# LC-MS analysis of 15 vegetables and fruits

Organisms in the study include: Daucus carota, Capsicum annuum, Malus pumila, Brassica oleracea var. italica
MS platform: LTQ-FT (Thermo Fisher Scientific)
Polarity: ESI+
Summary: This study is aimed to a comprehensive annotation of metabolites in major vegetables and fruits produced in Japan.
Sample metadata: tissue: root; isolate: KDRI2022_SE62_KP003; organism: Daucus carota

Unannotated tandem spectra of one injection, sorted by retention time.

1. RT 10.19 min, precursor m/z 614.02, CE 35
525.94|50
567.61|43
578.21|73
595.75|11
603.36|21
609.00|100

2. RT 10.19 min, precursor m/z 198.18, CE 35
66.92|16
68.91|52
70.99|12
71.89|18
78.87|20
80.90|37
82.91|90
84.85|12
85.88|13
92.96|37
94.87|39
96.95|100
99.98|28
104.82|7
106.93|50
108.93|13
111.00|36
113.94|40
121.02|74
123.05|7
124.97|21
127.89|15
134.98|15
139.07|9
141.98|9
155.99|13
163.12|17
180.01|22

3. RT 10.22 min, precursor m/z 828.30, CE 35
288.14|10
306.16|17
324.22|20
342.08|14
420.28|3
431.93|7
450.18|5
468.26|14
486.24|61
612.23|4
630.28|6
648.22|100
666.25|49
810.23|8

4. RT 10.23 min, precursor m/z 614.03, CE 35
358.20|16
466.77|49
509.16|52
521.73|38
538.68|41
551.22|25
567.33|11
596.07|76
597.63|16
598.52|83
603.11|83
605.29|100
605.89|81
609.77|60

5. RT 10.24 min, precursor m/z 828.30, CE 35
270.19|7
288.22|4
306.03|10
324.26|15
325.28|3
342.12|9
343.00|5
365.87|4
432.04|3
451.15|4
468.27|24
469.31|3
486.13|56
487.16|18
505.34|6
570.42|3
612.23|9
630.34|17
648.29|100
649.20|61
666.06|37
667.14|16
792.21|4
796.07|4
810.35|6
811.27|3
816.04|4
817.09|3

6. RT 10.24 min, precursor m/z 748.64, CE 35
685.04|54
703.32|28
725.22|100

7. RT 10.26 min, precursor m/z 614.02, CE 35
290.06|24
468.26|25
565.98|27
568.25|40
572.47|12
584.88|28
589.84|100
596.14|90
605.15|24

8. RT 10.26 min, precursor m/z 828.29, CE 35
269.90|3
288.14|9
289.05|4
306.16|11
307.36|4
324.24|19
325.24|7
342.07|10
342.95|3
366.10|6
450.04|11
451.27|3
468.08|12
469.30|10
486.25|73
487.15|36
504.03|4
612.41|6
630.28|12
631.40|7
648.25|100
649.23|82
666.20|35
667.17|43
782.97|4
810.43|9
811.05|11
820.80|6

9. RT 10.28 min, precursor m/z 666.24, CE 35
203.91|2
228.13|8
269.97|3
288.24|4
306.25|16
324.14|25
342.16|12
450.32|7
463.31|3
468.17|10
486.20|100
504.19|6
622.11|4
635.71|8
646.81|3
648.18|6
657.26|9

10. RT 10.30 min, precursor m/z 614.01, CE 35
297.26|10
357.27|56
419.88|15
467.95|36
499.09|47
551.12|14
558.65|23
567.97|74
568.81|100
573.63|38
582.57|77
590.49|23
596.33|30
605.53|25

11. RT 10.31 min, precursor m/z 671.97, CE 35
489.32|13
526.26|11
580.34|6
581.67|23
598.73|81
622.35|30
635.80|5
639.68|33
653.59|84
654.53|100
663.07|60
669.94|49

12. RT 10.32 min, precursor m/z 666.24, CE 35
287.88|3
306.01|19
324.15|31
342.28|3
450.14|3
468.11|18
486.21|100
504.02|10
565.32|3
637.06|5
649.11|4

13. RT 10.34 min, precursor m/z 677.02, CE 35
323.25|78
353.16|43
367.31|21
416.11|14
516.35|17
545.87|12
594.33|46
613.32|35
614.17|100
620.55|30
632.24|61
647.12|87
659.43|67

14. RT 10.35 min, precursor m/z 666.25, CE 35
204.15|2
288.23|9
306.13|18
324.16|42
342.11|12
366.18|3
437.64|3
468.30|15
486.21|100
504.04|9
591.06|2
643.28|2
648.05|3

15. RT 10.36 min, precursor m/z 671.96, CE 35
517.08|59
589.23|81
608.09|12
609.29|36
625.78|20
633.21|22
641.26|15
653.22|44
654.16|22
654.82|100
655.95|36
662.35|75

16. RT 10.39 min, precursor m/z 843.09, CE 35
741.84|10
754.71|38
800.57|100
802.11|60

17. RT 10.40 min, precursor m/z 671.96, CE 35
485.17|100
525.26|77
526.30|65
586.68|47
591.33|54

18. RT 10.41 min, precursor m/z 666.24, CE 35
228.09|3
288.23|7
306.15|16
324.25|41
342.11|19
432.39|2
468.07|12
486.18|100
504.40|4
520.02|7
647.84|10

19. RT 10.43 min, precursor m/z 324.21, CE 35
212.11|3
268.15|100

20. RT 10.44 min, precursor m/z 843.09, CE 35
320.90|38
658.78|61
742.34|92
757.50|89
759.98|32
780.32|100

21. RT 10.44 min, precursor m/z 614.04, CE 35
282.75|12
355.28|29
374.98|60
382.95|24
451.00|15
468.15|13
529.40|66
540.37|18
550.37|23
567.66|100
596.06|18
598.19|18

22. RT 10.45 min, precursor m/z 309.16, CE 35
146.95|5
225.11|14
263.16|4
273.09|20
291.11|100

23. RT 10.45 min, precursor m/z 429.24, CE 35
221.13|13
235.34|13
257.16|10
265.49|9
276.77|22
282.90|18
299.16|8
305.85|9
315.73|16
321.40|17
326.88|25
327.84|48
331.17|14
344.97|9
360.55|16
382.91|100
388.08|36
393.22|20
400.85|16
411.25|60

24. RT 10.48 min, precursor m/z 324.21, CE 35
212.08|3
268.12|100

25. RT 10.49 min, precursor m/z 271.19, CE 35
106.93|10
122.66|8
135.13|10
139.97|7
147.08|44
149.15|17
157.07|13
175.03|10
177.08|8
183.30|9
189.15|8
196.96|31
200.12|9
201.09|36
211.12|28
215.13|33
225.01|59
227.01|18
229.11|27
229.90|34
235.06|16
235.99|10
241.67|8
243.12|6
253.11|100
255.09|8
262.60|13
271.16|8

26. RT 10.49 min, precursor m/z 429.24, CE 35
161.07|3
191.04|3
207.79|4
217.19|6
270.96|6
274.88|32
276.81|100
283.86|6
292.86|80
298.26|3
316.08|4
340.87|8
342.63|7
344.04|19
345.03|21
360.77|21
367.42|7
377.58|2
382.83|6
383.94|7
393.15|9
401.25|3
405.73|9
410.51|7
411.12|16
411.98|10
428.94|14

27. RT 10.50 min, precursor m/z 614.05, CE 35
359.72|26
377.28|7
381.00|7
445.56|15
459.86|31
461.71|20
478.02|10
512.94|23
527.76|36
529.08|42
529.73|100
567.94|69
568.75|52
591.53|4
595.47|8
597.17|4

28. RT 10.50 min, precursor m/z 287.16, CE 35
94.91|8
110.99|6
122.88|26
145.04|7
146.91|8
150.88|9
155.91|11
163.08|9
175.09|17
178.96|9
187.16|17
198.38|9
199.20|20
201.20|7
215.14|8
222.92|9
225.14|19
225.97|15
231.15|31
241.06|22
242.99|11
243.94|8
245.25|17
245.90|12
259.25|15
266.99|5
269.13|100
270.97|11

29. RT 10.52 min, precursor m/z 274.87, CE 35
122.80|31
190.79|100
206.79|76
257.15|2

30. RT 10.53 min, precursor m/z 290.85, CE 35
206.78|100
222.93|8

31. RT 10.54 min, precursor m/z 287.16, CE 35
122.93|17
124.93|19
145.17|12
145.94|11
149.17|16
150.86|24
159.18|17
163.08|28
167.15|14
170.90|21
177.18|30
185.04|32
187.13|13
191.08|19
199.12|19
203.02|17
219.06|20
224.88|37
231.38|13
241.01|33
242.92|16
244.09|17
246.19|14
259.11|29
267.14|12
268.23|25
269.03|100
270.59|31

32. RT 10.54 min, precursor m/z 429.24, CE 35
190.95|2
192.86|3
206.97|2
208.79|6
259.90|3
260.89|2
274.81|38
276.77|100
292.78|68
341.00|3
342.91|16
344.88|29
360.70|23
382.99|3
401.40|3

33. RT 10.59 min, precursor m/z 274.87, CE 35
122.76|32
190.80|100
206.75|62

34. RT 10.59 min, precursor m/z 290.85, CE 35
206.74|100
222.94|3

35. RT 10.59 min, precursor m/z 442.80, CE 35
206.82|11
274.86|13
290.66|100
358.79|64
374.99|3
415.11|3

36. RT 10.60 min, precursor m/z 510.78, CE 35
274.81|11
290.75|6
342.56|4
358.79|26
374.77|5
426.64|100
442.62|10

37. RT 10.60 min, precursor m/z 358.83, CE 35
207.00|7
223.00|8
274.84|100
290.74|20

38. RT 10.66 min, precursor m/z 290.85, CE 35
122.85|2
206.72|100

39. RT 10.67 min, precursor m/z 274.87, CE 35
122.74|31
190.77|100
206.86|55

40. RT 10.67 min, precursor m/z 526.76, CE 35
274.79|2
290.75|12
358.73|11
374.73|7
442.61|100
458.49|3

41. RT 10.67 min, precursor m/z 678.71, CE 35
290.78|3
358.75|5
426.71|11
442.62|26
458.60|2
510.55|61
526.47|100
542.40|7
594.48|62
610.63|3

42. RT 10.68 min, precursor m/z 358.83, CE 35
206.92|3
222.97|3
274.84|100
290.74|17

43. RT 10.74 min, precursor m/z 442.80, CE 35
190.82|2
206.83|10
274.81|20
290.77|100
358.68|55

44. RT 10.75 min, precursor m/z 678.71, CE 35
274.74|2
290.82|8
358.58|8
426.58|9
442.59|27
458.55|3
510.53|64
525.97|6
526.60|100
542.58|9
594.00|10
594.62|47
610.39|3

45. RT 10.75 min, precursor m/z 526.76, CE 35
274.81|2
290.68|11
358.76|9
374.71|5
442.49|100
458.51|2

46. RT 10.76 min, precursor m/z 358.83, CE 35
206.87|2
274.74|100
290.69|16

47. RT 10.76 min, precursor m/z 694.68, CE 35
290.75|8
358.74|3
442.62|23
458.52|20
526.50|100
542.53|77
609.79|4
610.55|45

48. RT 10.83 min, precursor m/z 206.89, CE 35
122.72|100

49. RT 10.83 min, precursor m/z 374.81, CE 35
214.78|3
216.84|4
223.11|5
290.70|100

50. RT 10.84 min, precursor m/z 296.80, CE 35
212.80|100

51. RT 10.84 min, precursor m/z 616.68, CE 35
380.77|3
448.63|13
464.70|6
532.54|100
